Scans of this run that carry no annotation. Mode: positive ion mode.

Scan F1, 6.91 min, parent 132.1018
strong (>30%): 86.097 132.103

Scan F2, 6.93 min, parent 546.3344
strong (>30%): 263.048 319.108 375.173 487.292
medium (5-30%): 86.097 104.049 183.113 187.042 230.122 247.938 264.045 291.083 320.112 375.221 376.185 431.202 431.237 432.237 487.211 488.275 506.289 509.285 538.386
weak (<5%): 337.146 375.075 375.114 489.248 509.215

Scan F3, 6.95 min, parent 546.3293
strong (>30%): 263.048 319.112 375.169 487.295 488.304
medium (5-30%): 239.093 247.076 262.149 291.084 294.984 300.145 319.038 319.079 320.123 341.211 353.248 375.103 376.149 376.188 386.973 404.155 432.234 457.198 487.197 487.238 490.272 494.215 501.153

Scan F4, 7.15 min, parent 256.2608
strong (>30%): 256.259
medium (5-30%): 83.090 95.088 158.958 179.087 185.148 189.975 189.995 192.991 193.189 197.134 210.002 221.226 229.042 235.105 237.219
weak (<5%): 176.986

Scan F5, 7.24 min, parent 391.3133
strong (>30%): 239.237 313.273 331.286
medium (5-30%): 123.117 155.181 171.100 233.981 254.243 279.165 314.274 389.219 389.342 389.360

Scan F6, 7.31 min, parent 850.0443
strong (>30%): 807.994 850.041
medium (5-30%): 164.932 227.175 228.921 238.946 287.996 297.932 299.920 321.933 352.195 359.951 363.176 431.246 433.140 460.997 487.307 533.275 550.292 564.972 655.977 675.976 676.022 693.995 807.873 808.948 809.000 810.016

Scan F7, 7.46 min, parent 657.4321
strong (>30%): 259.170 260.171 267.122 489.248 545.309 615.911
medium (5-30%): 86.095 104.048 105.057 109.092 203.107 204.096 219.173 231.177 247.229 265.210 269.131 323.160 399.217 415.060 415.122 415.179 416.181 428.262 490.194 500.271 583.322 639.369

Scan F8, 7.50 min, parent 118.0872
strong (>30%): 118.087
medium (5-30%): 117.963 118.065

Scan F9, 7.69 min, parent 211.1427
strong (>30%): 211.141
medium (5-30%): 85.106 96.073 123.084 183.142

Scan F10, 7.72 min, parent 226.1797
strong (>30%): 226.183
medium (5-30%): 108.093 109.103 116.973 141.085 171.162 181.145 184.984 191.137 192.107 208.148 208.174 209.138 211.111

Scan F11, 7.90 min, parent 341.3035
strong (>30%): 95.086 97.103 123.119 129.087 152.145 197.222 237.259 249.069 287.286 303.299

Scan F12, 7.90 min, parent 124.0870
strong (>30%): 124.090
medium (5-30%): 124.054

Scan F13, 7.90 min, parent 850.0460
strong (>30%): 808.010
medium (5-30%): 227.929 229.146 231.916 242.113 245.917 249.929 256.972 295.128 297.923 299.926 319.942 353.276 359.945 382.308 429.937 451.887 488.160 489.322 543.976 561.945 563.959 566.916 675.990 807.904 809.012 811.034
weak (<5%): 807.764

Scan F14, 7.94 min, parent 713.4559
strong (>30%): 259.159 323.152 324.149 353.259 379.210 381.294 415.180 489.216 545.259 601.342
medium (5-30%): 163.110 175.093 219.166 259.075 380.210 382.313 471.204 471.231 489.279 490.153 490.189 527.259 530.020 546.180 546.292 583.310 639.405 673.308

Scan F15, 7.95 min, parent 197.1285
strong (>30%): 197.126
medium (5-30%): 113.071

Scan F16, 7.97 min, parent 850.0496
strong (>30%): 808.006 850.048
medium (5-30%): 175.977 211.126 221.950 237.979 246.898 276.979 289.971 314.998 339.942 369.342 411.945 441.977 461.918 491.386 492.902 523.959 525.390 563.961 655.899 675.982 676.012 725.096 765.956 807.862 807.895 809.002

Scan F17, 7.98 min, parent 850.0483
strong (>30%): 808.000 850.050
medium (5-30%): 165.927 175.988 217.957 227.937 228.905 246.902 250.920 257.926 259.180 299.851 328.976 337.943 481.425 488.908 493.992 495.938 501.007 523.966 583.969 655.988 657.956 675.994 809.003 809.035 810.036 830.946

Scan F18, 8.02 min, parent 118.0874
strong (>30%): 118.088
medium (5-30%): 117.948

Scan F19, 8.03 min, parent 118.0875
strong (>30%): 118.086
medium (5-30%): 118.057

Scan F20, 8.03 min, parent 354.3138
strong (>30%): 95.016 161.071 313.303 331.260 331.309 354.315
medium (5-30%): 99.068 123.119 147.073 159.054 203.169 240.259 314.293 332.273 337.255 349.279 351.301

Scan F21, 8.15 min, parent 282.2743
strong (>30%): 282.277
medium (5-30%): 164.928 216.140 223.126

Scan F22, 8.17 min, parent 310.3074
strong (>30%): 115.115 128.107 138.165 140.905 183.119 258.992 270.276 275.275 293.283

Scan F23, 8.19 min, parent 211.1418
strong (>30%): 211.141
medium (5-30%): 114.085 194.105

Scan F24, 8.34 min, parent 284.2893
strong (>30%): 284.291
medium (5-30%): 282.283
weak (<5%): 190.868 199.039 238.883 262.838

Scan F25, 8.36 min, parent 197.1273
strong (>30%): 197.124
medium (5-30%): 91.050 169.108

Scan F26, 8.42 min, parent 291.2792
strong (>30%): 291.282
medium (5-30%): 82.019 175.109 195.141 232.122 276.259

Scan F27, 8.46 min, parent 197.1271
strong (>30%): 197.127
medium (5-30%): 180.103

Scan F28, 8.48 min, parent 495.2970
strong (>30%): 152.993 193.031 242.269 282.879 284.810 285.817 353.254 447.053 475.413 476.158
medium (5-30%): 241.024

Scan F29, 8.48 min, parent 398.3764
strong (>30%): 321.314 338.343
medium (5-30%): 111.116 125.054 190.901 198.185 208.915 220.895 233.116 237.252 239.221 254.227 301.185 313.192 321.257 338.280 339.170 339.344 379.366
weak (<5%): 134.017 170.156 235.110 344.164

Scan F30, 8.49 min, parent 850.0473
strong (>30%): 808.007 850.044
medium (5-30%): 154.996 245.936 288.003 317.932 323.804 330.956 350.913 357.954 359.968 362.916 432.959 449.967 451.950 472.933 519.053 563.862 563.973 583.960 675.968 693.902 760.514 807.462 807.839 807.904 808.998 809.991

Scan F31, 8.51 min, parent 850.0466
strong (>30%): 808.002
medium (5-30%): 175.141 253.984 299.934 317.921 328.927 341.919 359.931 366.958 367.155 410.981 413.285 431.895 445.115 501.005 511.046 543.959 552.030 563.895 583.979 675.975 695.974 792.523 807.872 808.141 809.005 850.045
weak (<5%): 352.056

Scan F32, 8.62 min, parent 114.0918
strong (>30%): 114.092
medium (5-30%): 113.073 114.062
weak (<5%): 114.232

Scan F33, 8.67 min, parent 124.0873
strong (>30%): 124.087
medium (5-30%): 85.193

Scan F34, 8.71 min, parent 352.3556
strong (>30%): 352.361
medium (5-30%): 97.066 100.076 101.042 103.073 128.105 147.996 153.089 154.084 164.156 268.265 284.300 292.316 305.336 313.230 313.306 331.296 335.332
weak (<5%): 167.144 183.209 213.257

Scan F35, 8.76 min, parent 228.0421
strong (>30%): 181.090 228.042
medium (5-30%): 111.981

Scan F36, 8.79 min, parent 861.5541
strong (>30%): 259.166 260.165 415.177 416.172 471.243 527.300 637.304 693.365 749.418 750.431
medium (5-30%): 163.112 164.119 219.179 231.093 267.115 472.242 528.257 528.308 563.221 582.223 619.296 638.301 675.359 694.353 731.407 749.288 789.485 807.498

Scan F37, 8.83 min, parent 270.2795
strong (>30%): 236.173

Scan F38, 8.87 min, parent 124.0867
strong (>30%): 124.089
medium (5-30%): 123.093 123.111
weak (<5%): 124.041

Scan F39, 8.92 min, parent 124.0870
strong (>30%): 124.087
weak (<5%): 113.157

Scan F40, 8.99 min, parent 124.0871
strong (>30%): 124.089
medium (5-30%): 123.094 124.048

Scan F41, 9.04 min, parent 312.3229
strong (>30%): 183.089 193.114 252.114 270.259 293.170
medium (5-30%): 182.042

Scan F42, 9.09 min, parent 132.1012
strong (>30%): 132.104
medium (5-30%): 86.088
weak (<5%): 86.901

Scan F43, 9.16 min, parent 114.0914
strong (>30%): 114.090
weak (<5%): 113.027

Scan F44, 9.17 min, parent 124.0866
strong (>30%): 124.089
medium (5-30%): 123.089 124.043

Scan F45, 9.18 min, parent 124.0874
strong (>30%): 124.088
medium (5-30%): 123.092 123.963 124.044
weak (<5%): 123.068

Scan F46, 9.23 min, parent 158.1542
strong (>30%): 158.154
medium (5-30%): 158.029 158.051

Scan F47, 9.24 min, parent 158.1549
strong (>30%): 158.155
medium (5-30%): 116.963

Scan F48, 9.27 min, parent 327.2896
strong (>30%): 327.290
medium (5-30%): 109.102 123.116 251.129 271.184 307.167 325.194

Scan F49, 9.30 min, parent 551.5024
strong (>30%): 551.498
medium (5-30%): 137.126 181.192 185.156 223.884 253.247 299.056 305.118 383.373 497.512 517.416 549.351

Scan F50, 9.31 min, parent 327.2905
strong (>30%): 327.291
medium (5-30%): 95.080 111.114 157.086 233.898 260.828 261.882 263.888 269.174 285.278 309.131

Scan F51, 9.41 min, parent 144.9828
strong (>30%): 121.964 144.981
medium (5-30%): 103.051 103.958 114.956 120.982

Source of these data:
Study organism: Staphylococcus
MS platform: maXis
Study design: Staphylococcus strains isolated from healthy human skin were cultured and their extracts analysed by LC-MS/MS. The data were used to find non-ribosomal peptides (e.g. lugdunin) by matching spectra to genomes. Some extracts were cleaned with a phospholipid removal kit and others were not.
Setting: healthy human skin isolate
Material: bacterial culture supernatant extract
Medium: Tryptic Soy Broth
Extract: methanol
Dataset: Staphylococcus healthy skin isolates
